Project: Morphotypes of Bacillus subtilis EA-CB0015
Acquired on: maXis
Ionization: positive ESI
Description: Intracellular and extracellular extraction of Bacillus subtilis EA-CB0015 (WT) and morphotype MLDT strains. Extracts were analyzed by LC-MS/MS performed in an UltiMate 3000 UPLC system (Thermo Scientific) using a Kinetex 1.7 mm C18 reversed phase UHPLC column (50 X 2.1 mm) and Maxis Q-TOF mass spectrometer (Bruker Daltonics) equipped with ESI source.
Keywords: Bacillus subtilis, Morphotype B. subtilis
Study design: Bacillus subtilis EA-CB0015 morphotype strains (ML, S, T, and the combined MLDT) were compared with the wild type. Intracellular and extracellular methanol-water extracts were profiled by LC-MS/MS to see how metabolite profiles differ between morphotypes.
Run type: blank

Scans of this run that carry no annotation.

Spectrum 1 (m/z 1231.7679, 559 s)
203.1092,132
219.1052,153
219.1380,118
219.1730,392
220.1781,79
259.1679,999
260.1715,377
275.1629,90
369.1923,105
370.2158,87
457.2631,95
509.3492,74
631.4044,109
689.4104,78
703.4240,178
704.4175,120
705.4255,152
733.4298,97
749.4239,73
908.5763,84
937.5558,249
938.5671,153
955.5498,108
993.6088,75
994.5922,95
994.6337,115
1026.5883,98
1026.6376,72
1156.7434,106
1157.6945,83
1158.7280,83
1183.7640,83
1198.6790,93
1198.7705,350
1199.7603,400
1200.7455,132

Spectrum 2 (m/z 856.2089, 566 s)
167.0552,39
209.0739,36
223.0633,109
223.0929,40
224.0640,41
225.0560,73
227.0405,30
232.9140,32
239.0957,39
285.0073,145
286.0125,45
287.0026,78
297.0875,37
299.0586,186
300.0670,93
301.0580,166
355.0670,279
356.0692,332
357.0691,320
358.0702,116
359.0300,199
359.0628,75
360.0320,93
360.0691,40
361.0295,182
362.0267,80
363.0094,34
371.1029,120
372.0987,125
373.0891,64
374.0988,38
429.0803,57
430.0843,34
431.0930,60
565.5184,31
856.2111,999

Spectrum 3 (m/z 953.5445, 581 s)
107.0511,106
149.0609,88
163.1129,335
164.1160,43
205.1230,141
219.0972,38
231.1017,31
415.1731,260
416.1766,41
471.2305,77
472.2484,37
527.2877,39
563.1599,65
563.2267,999
564.2304,364
565.2340,70
569.3087,53
619.2078,29
619.2861,547
620.2497,29
620.2929,202
621.2505,36
621.2899,39
675.3502,527
676.3528,142
677.3602,52
711.2880,72
712.3022,34
729.2992,50
730.2896,31
731.3022,39
731.4137,319
732.4307,184
733.4306,59
767.3527,62
879.4521,37

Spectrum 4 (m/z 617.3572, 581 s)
105.0717,101
107.0469,108
203.1493,228
219.1749,999
235.1277,87
259.1311,96
259.1682,255
267.9349,98
280.0504,84
289.8405,101
289.9363,110
291.1241,113
293.1241,80
322.0968,93
334.9607,84
336.1298,165
370.1018,86
477.9887,87
524.1808,81
540.0092,374
558.0063,99
581.3475,147
615.5701,333

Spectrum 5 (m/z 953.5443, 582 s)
107.0510,102
147.0792,64
149.0590,187
159.0824,57
163.1121,405
164.1245,44
201.0875,54
205.1220,173
276.1096,40
287.1609,37
415.1195,37
415.1647,243
471.2453,91
472.2525,40
479.2704,36
513.2604,42
528.3021,43
563.2256,999
564.2284,333
565.2335,64
566.2553,52
589.5094,41
619.2922,437
620.2156,45
620.2908,136
621.2896,43
675.2613,41
675.3539,317
676.3513,133
677.3671,36
729.3046,40
731.4043,187
731.4730,56
732.4174,186
733.4485,49
768.3655,49

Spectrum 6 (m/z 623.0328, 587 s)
125.9916,75
204.9762,64
206.9756,45
247.9344,45
265.9477,45
269.9426,71
285.9526,53
288.9908,47
289.9428,122
290.9320,67
291.9368,96
309.9494,81
329.9554,74
331.9554,194
351.9617,105
352.9545,47
353.9500,79
354.9409,61
371.9700,64
393.9124,54
393.9704,324
395.9641,54
413.9811,158
415.9737,130
455.9881,306
457.9786,97
475.9960,291
477.9263,46
477.9881,524
478.9869,50
496.0005,55
540.0040,966
541.0074,220
558.0185,299
602.0177,49
623.0279,999

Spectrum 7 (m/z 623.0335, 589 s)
125.9965,63
204.9761,45
248.9779,47
269.9389,39
274.9342,62
287.9543,38
288.9322,37
289.9464,128
290.9287,47
291.9430,88
292.9243,55
311.9472,74
329.9672,48
331.9531,154
333.9468,53
349.9653,42
351.9584,125
353.9525,67
373.9713,41
391.9763,47
393.9718,302
395.9632,76
411.9775,52
413.9786,148
415.9759,133
416.9735,39
455.9851,110
457.9865,99
475.9938,254
477.9393,45
477.9882,321
540.0084,999
541.0093,134
558.0161,332
559.0065,64
623.0332,775

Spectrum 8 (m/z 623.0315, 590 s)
204.9706,40
247.9338,50
274.9296,86
287.9507,84
289.9412,138
291.9421,45
292.9248,58
309.9526,54
310.9897,38
327.9608,41
331.9498,140
333.9629,48
349.9632,38
351.9662,63
353.9598,49
373.9642,66
391.9711,92
393.9699,200
395.9689,53
411.9827,36
413.9774,147
414.9755,70
415.9713,125
435.9810,37
455.9878,231
456.9875,42
457.9834,72
475.9901,248
477.9885,405
478.9899,67
540.0047,999
541.0077,166
558.0134,272
559.0180,37
602.0239,60
623.0311,727

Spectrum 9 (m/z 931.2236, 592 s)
167.0552,90
223.0573,82
225.0578,100
279.1186,62
285.0139,92
286.0086,107
287.0096,64
288.0028,51
293.1455,50
297.0776,60
299.0630,138
301.0546,157
302.0611,65
318.0523,53
323.1164,46
347.9418,51
355.0726,188
356.0670,269
357.0667,408
358.0654,229
359.0259,244
360.0312,67
361.0218,131
362.0288,45
369.1259,54
371.0968,84
376.0714,74
429.0747,63
431.0923,139
446.1177,64
447.1177,78
448.1266,68
449.0975,47
449.2329,45
929.2256,999
931.2266,789

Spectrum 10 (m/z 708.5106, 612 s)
113.0637,35
132.9884,32
134.9885,35
165.0520,77
175.0365,36
195.1030,33
209.0805,65
226.9500,40
249.0387,33
249.1160,33
281.1030,31
296.1581,32
304.9496,32
307.1170,68
351.1740,45
379.2400,32
383.1432,75
439.2044,202
451.2251,41
495.1610,84
495.2033,68
495.2645,842
496.2714,337
497.2469,32
497.2851,41
526.2669,35
551.2324,78
551.3301,999
552.3300,481
553.3366,78
607.3896,834
608.3883,293
609.4059,54
663.4568,369
664.4557,203
665.4468,54

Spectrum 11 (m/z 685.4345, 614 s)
685.4336,999

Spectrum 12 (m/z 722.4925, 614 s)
439.1982,68
495.2641,358
496.2681,113
551.3267,372
552.3311,128
553.3307,28
607.3896,278
608.3918,107
663.4526,118
664.4565,55
685.4338,999
686.4374,63

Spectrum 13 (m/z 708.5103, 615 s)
383.1405,43
439.1997,183
440.2062,65
495.2640,982
496.2675,324
497.2704,59
551.3268,999
552.3306,364
553.3324,81
607.3893,795
608.3929,309
609.3970,76
663.4515,419
664.4554,193
665.4599,53

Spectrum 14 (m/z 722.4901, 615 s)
439.2007,78
495.2643,438
496.2666,139
497.2716,21
551.3266,463
552.3315,170
553.3384,28
607.3902,323
608.3926,133
609.3995,30
663.4532,167
664.4554,72
665.4608,21
685.4343,999
686.4376,55

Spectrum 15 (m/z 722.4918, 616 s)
439.2025,99
440.2056,24
495.2639,440
496.2690,134
497.2699,28
551.3275,392
552.3313,155
553.3342,21
607.3902,246
608.3945,115
609.3992,21
663.4512,119
664.4562,55
685.4350,999
686.4368,63

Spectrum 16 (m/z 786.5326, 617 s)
123.0928,87
124.0886,999
125.0852,201
195.0019,109
439.2213,21
441.1928,23
495.2599,61
551.3192,113
552.3247,38
607.3878,50
608.3979,45
609.4021,23
663.4431,61
664.4556,32

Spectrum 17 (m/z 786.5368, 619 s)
123.0956,53
124.0651,47
124.0893,999
125.0817,106
137.0574,30
195.0042,220
195.9841,24
217.9143,26
226.9627,27
232.9107,27
233.0183,24
253.1067,38
260.1389,42
267.1199,26
283.1124,24
285.1010,50
295.9462,31
300.3320,30
355.0763,27
365.1901,30
415.1211,33
430.9131,28
440.2029,34
462.0312,24
471.0897,27
477.2470,28
495.2802,30
551.3272,60
552.3282,39
559.3008,29
559.5389,39
593.4274,25
607.3856,81
663.4569,29
665.4552,33
783.7173,29

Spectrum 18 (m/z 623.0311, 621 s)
119.0899,79
125.9931,117
132.9801,73
169.0467,75
195.0778,98
209.0859,90
245.9420,76
252.9625,71
289.9480,127
311.9511,81
331.9641,83
332.9879,71
344.1844,80
351.9586,108
353.9436,72
381.1261,84
391.9801,77
393.9688,204
396.9453,86
413.9784,138
415.9725,139
416.9511,93
455.9879,207
457.9730,108
475.9890,337
477.9850,514
478.9965,104
540.0059,999
540.9958,123
555.4124,76
558.0170,335
559.0123,128
620.4239,82
621.4240,88
621.5146,73
623.0312,993

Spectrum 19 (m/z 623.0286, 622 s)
137.0996,81
168.0092,101
197.0852,105
204.9734,76
221.1187,74
245.9363,114
247.9337,200
252.9446,81
260.1288,68
265.9452,101
269.9383,128
274.9392,72
282.2923,75
289.9423,67
290.9224,100
309.9585,68
310.9226,81
311.9472,117
329.9542,101
331.9555,116
353.9456,82
372.9466,77
379.1400,75
393.9675,396
413.9716,238
415.9693,134
436.9602,71
455.2777,74
455.9860,220
457.9864,88
475.9943,279
477.9916,336
540.0031,992
541.0112,139
558.0180,359
623.0361,999

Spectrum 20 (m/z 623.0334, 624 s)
123.0395,57
125.9942,60
145.0204,63
170.9736,72
204.9752,52
248.9847,90
267.1164,77
289.9442,76
290.0030,50
290.9193,123
291.9435,71
307.9130,56
311.9615,62
312.2875,52
329.9398,67
331.9498,97
333.9553,88
349.9633,61
393.9681,219
395.9669,100
413.9715,300
415.9745,176
455.2227,66
455.9869,345
456.9575,61
457.9856,55
475.9910,128
477.9881,142
478.0418,54
478.9842,87
520.0013,60
540.0062,999
558.0157,263
559.5250,52
621.4204,54
623.0303,600

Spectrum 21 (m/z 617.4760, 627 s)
125.0961,22
170.0406,26
175.0086,32
184.8865,20
186.8892,22
190.1669,32
195.0632,26
208.8739,22
221.1177,22
236.1205,32
252.1222,20
253.1475,26
269.0943,20
290.9263,23
338.2709,34
345.2252,22
361.1567,29
451.2825,22
477.9854,23
540.0198,23
559.3926,26
559.5160,999
560.5215,227
561.5024,44
615.5171,30
615.5774,151

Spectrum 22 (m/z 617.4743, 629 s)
109.0507,60
122.0350,43
147.9776,42
189.0157,60
195.0595,50
205.0813,63
205.9301,54
208.9592,41
211.1026,41
219.0930,47
228.1187,43
251.0420,41
251.1238,45
258.9539,51
273.9349,54
274.0157,55
275.9999,63
323.1456,47
423.0870,43
477.9876,64
491.2455,51
541.0002,43
559.4250,41
559.5138,999
560.5217,258
561.5262,84
615.5805,129

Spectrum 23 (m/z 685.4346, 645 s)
119.0883,35
123.0432,95
132.9780,40
133.9795,32
151.1310,35
166.0599,38
175.0312,31
176.0346,55
176.0678,48
184.8843,34
192.0976,31
209.0837,30
216.1004,35
216.9182,40
238.9018,32
253.1129,36
277.1912,38
280.8831,36
297.0471,30
301.2130,47
312.0351,56
321.1254,37
329.1655,57
336.1178,32
340.9824,31
371.1828,35
385.2117,34
393.1443,41
452.2044,39
560.5118,42
606.2841,31
609.4037,34
627.4856,31
683.4427,38
683.5909,31
685.4322,999

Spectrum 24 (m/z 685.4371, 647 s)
123.0388,46
129.9871,46
133.9798,50
134.9931,39
136.0448,38
150.0722,38
156.9951,33
158.9606,44
175.0362,40
184.8919,46
194.0856,36
209.0731,43
223.0940,36
233.0627,53
237.0782,53
254.9349,36
260.0984,34
271.1586,55
274.0658,36
281.1609,55
307.1519,43
308.9253,35
321.0854,45
323.1340,33
353.2596,35
356.8753,35
368.8871,44
371.1842,37
385.0416,33
388.0179,38
456.2172,40
497.2467,34
533.2606,35
560.4968,42
617.0700,35
685.4360,999

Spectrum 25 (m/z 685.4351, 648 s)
140.0530,42
161.0186,43
162.0552,31
162.9938,55
181.0784,33
184.1079,33
209.0775,53
222.9789,36
237.1083,36
255.0577,36
255.9253,30
293.1357,42
305.1666,35
315.1809,45
317.2099,33
321.2279,32
328.0629,42
329.1760,36
381.1905,31
387.2510,34
458.1865,30
481.0949,30
560.5147,32
587.5024,32
624.5631,33
682.6000,31
685.4333,999

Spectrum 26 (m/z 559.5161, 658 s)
103.0101,65
123.0455,43
131.1600,45
137.0637,56
162.0309,50
162.0467,46
170.9682,50
171.0363,55
176.0679,44
209.0854,51
216.9166,48
253.0070,47
296.1214,51
307.1893,47
323.0540,63
333.1604,76
335.1821,44
518.9865,42
520.9849,49
559.5128,999

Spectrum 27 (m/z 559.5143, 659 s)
123.1095,78
149.0300,54
158.9668,67
162.0495,60
169.0875,47
192.1389,51
215.0574,61
249.1413,73
275.1179,58
289.0854,47
303.0736,51
311.0002,61
354.9659,111
356.0290,61
356.9625,52
406.2502,55
411.1870,51
421.1519,47
519.2875,47
559.5196,999

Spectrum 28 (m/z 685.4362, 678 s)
101.0748,52
123.0848,80
133.9816,51
162.0542,57
165.0967,55
193.0820,78
197.0426,67
197.1225,69
208.0358,51
215.0614,65
216.0325,56
223.0984,76
226.9578,50
232.9893,51
253.1015,63
262.9529,53
269.1434,73
274.1091,61
277.0429,53
283.1039,63
297.1289,53
310.9167,61
317.2435,51
318.1061,56
329.1526,52
336.2178,66
354.1796,67
356.1647,51
378.3274,67
383.1737,57
395.1933,64
404.0202,59
457.2086,54
483.0930,62
549.2699,50
685.4330,999

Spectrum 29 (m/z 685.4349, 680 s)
170.0298,61
176.0659,117
187.0379,59
204.0593,58
209.0814,55
226.9456,58
229.0068,56
243.0136,60
257.0463,70
311.1125,56
311.9297,54
319.0759,68
337.1749,63
347.1593,54
353.1757,68
381.2205,53
417.2959,58
447.7991,52
465.3319,57
481.2535,69
517.2573,52
539.2556,54
559.5167,56
683.5726,71
685.4394,999

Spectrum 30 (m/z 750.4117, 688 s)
119.0853,35
162.0974,36
181.0820,33
193.0036,48
195.0008,64
203.0452,38
209.0758,35
211.0348,48
235.1299,47
237.1066,44
251.1205,35
282.9718,47
285.0649,42
305.1564,38
311.1526,34
325.1133,35
342.9799,38
346.2365,33
354.1581,34
388.2144,37
397.1880,35
423.2060,64
457.3183,34
471.3903,35
657.3651,35
693.3457,65
694.3636,47
709.2946,62
709.3820,999
710.3911,525
710.5652,34
711.2571,47
711.3790,574
712.3820,186
713.3804,75
746.5695,34
